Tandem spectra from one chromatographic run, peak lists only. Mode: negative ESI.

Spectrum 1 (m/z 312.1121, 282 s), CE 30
59.013(18.2) | 96.959(1.2) | 208.064(100.0) | 252.091(2.9) | 275.880(67.0) | 276.877(4.1) | 293.891(35.4) | 294.888(2.3) | 312.112(6.9)

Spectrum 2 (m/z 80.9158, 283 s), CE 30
80.869(1.0) | 80.916(100.0) | 80.961(0.5)

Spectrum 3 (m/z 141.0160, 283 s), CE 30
59.013(100.0) | 79.897(4.0) | 81.253(4.0) | 119.547(4.1) | 133.315(5.1) | 137.810(4.5) | 141.020(47.2)

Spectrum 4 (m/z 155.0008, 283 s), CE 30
58.983(1.7) | 59.013(100.0) | 136.936(1.8)

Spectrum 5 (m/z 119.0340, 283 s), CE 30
51.156(7.8) | 51.641(8.6) | 54.186(7.8) | 58.328(8.0) | 66.439(8.0) | 75.745(8.5) | 79.956(100.0) | 89.501(9.7) | 115.085(9.2)

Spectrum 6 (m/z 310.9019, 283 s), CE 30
232.924(2.1) | 274.881(100.0) | 292.891(57.9)

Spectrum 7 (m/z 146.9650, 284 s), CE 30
56.055(1.6) | 57.975(4.2) | 58.070(1.7) | 61.956(1.7) | 61.987(100.0) | 85.891(1.9) | 121.003(1.6) | 121.924(1.6) | 146.965(1.8)

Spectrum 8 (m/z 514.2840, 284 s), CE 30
513.530(0.5) | 514.284(100.0)

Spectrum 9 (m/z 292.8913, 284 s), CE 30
232.924(17.9) | 274.881(100.0) | 292.891(23.1)

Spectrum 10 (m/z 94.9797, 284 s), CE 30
76.969(38.7) | 79.956(25.2) | 94.980(100.0)

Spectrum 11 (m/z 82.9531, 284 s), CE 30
55.018(0.8) | 66.958(3.3) | 82.953(100.0)

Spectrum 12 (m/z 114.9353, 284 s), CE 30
71.049(0.7) | 97.930(0.8) | 114.935(100.0)

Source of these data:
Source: Mus musculus
Instrument: Thermo Q Exactive HF-X Orbitrap
Preparation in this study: Liver cryo-homogenized, 30 mg extracted with acetonitrile/methanol/water (4/4/2), dried; HILIC (ZIC-HILIC) LC-MS on Q Exactive HF-X, positive and negative modes.
Sample: genotype: wild type; material: Liver; method: HILIC negative mode; treatment: fed (control); extract: acetonitrile/methanol/water 4/4/2
Title: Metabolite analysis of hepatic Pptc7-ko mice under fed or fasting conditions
